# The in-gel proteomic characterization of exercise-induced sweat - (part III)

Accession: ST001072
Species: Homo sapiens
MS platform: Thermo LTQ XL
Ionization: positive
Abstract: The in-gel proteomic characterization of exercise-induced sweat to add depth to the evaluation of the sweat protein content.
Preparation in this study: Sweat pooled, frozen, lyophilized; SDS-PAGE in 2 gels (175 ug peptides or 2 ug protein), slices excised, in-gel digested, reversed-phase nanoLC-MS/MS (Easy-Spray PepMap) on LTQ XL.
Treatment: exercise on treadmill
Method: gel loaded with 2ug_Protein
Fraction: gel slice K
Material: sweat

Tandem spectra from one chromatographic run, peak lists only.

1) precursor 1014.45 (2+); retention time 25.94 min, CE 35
++++ (over 50%): m/z 993.34
++ (4 to 15%): m/z 961.31; 974.09; 974.72; 982.82; 984.34; 997.41; 1530.81; 1531.80

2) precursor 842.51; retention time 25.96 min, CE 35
++++ (over 50%): m/z 798.76; 824.76
+++ (15 to 50%): m/z 272.12; 436.14; 454.19; 513.41; 535.31; 553.42; 798.13; 812.57; 824.14; 825.66
++ (4 to 15%): m/z 255.24; 306.26; 353.16; 472.41; 571.41; 762.97; 772.60; 780.56; 800.59; 806.83

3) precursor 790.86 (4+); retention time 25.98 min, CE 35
++++ (over 50%): m/z 513.46; 879.32
+++ (15 to 50%): m/z 874.47; 884.00; 979.14; 1061.91
++ (4 to 15%): m/z 298.14; 509.24; 514.47; 873.49; 875.14; 878.26; 902.93; 927.29; 931.82; 932.43; 955.83; 974.77; 979.75; 1054.81; 1062.83; 1212.01

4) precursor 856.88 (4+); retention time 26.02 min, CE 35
++++ (over 50%): m/z 787.74
+++ (15 to 50%): m/z 874.49; 927.14
++ (4 to 15%): m/z 513.42; 783.27; 805.40; 879.07; 898.07; 950.79; 974.55; 1049.97

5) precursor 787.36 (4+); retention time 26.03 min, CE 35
++++ (over 50%): m/z 874.69
+++ (15 to 50%): m/z 513.40; 879.33; 974.71; 1054.88
++ (4 to 15%): m/z 298.20; 438.14; 509.31; 514.40; 736.99; 814.58; 868.85; 873.68; 897.96; 898.57; 927.02; 927.71; 951.05; 968.80; 1055.76; 1133.91; 1204.96

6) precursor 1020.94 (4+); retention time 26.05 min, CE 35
++++ (over 50%): m/z 1142.62
+++ (15 to 50%): m/z 908.06; 948.52; 1210.33; 1264.46
++ (4 to 15%): m/z 513.37; 838.49; 857.22; 879.02; 1050.05; 1117.65; 1457.15

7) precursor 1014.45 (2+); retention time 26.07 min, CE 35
++++ (over 50%): m/z 993.01; 993.66
+++ (15 to 50%): m/z 961.28; 974.30; 982.78
++ (4 to 15%): m/z 537.33; 766.00; 815.51; 884.90; 943.62; 984.02; 984.72; 997.38; 1530.87; 1531.89

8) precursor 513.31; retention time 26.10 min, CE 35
++++ (over 50%): m/z 495.54; 496.43
+++ (15 to 50%): m/z 175.05; 268.09; 311.23; 339.35; 356.25; 453.34; 479.47
++ (4 to 15%): m/z 155.13; 186.17; 255.21; 321.25; 326.27; 338.51; 381.36; 399.30; 416.31; 435.28; 451.30; 478.48; 494.73

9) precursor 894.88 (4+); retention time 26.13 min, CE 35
++++ (over 50%): m/z 825.83; 925.23
+++ (15 to 50%): m/z 977.94
++ (4 to 15%): m/z 513.44; 805.48; 821.38; 929.81; 948.93; 1001.19; 1001.83; 1022.53; 1025.34; 1100.67; 1130.67; 1131.32

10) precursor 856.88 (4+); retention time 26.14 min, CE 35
++++ (over 50%): m/z 787.87
+++ (15 to 50%): m/z 874.58; 927.22
++ (4 to 15%): m/z 513.37; 783.35; 805.43; 879.19; 898.23; 950.94; 974.69; 1050.08; 1054.84

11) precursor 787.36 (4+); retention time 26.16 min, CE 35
++++ (over 50%): m/z 513.45; 874.74; 879.25
+++ (15 to 50%): m/z 868.65; 874.11; 898.04; 927.44; 974.59; 1054.51; 1055.28
++ (4 to 15%): m/z 298.14; 509.22; 514.43; 716.42; 737.07; 769.38; 873.02; 926.81; 950.74; 1090.39; 1133.99; 1205.23

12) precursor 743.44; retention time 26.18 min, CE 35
++++ (over 50%): m/z 725.53
+++ (15 to 50%): m/z 255.21; 320.22; 699.57
++ (4 to 15%): m/z 272.31; 337.10; 341.30; 385.44; 436.23; 454.30; 472.35; 571.49; 664.53; 681.53; 707.54; 713.73; 726.60
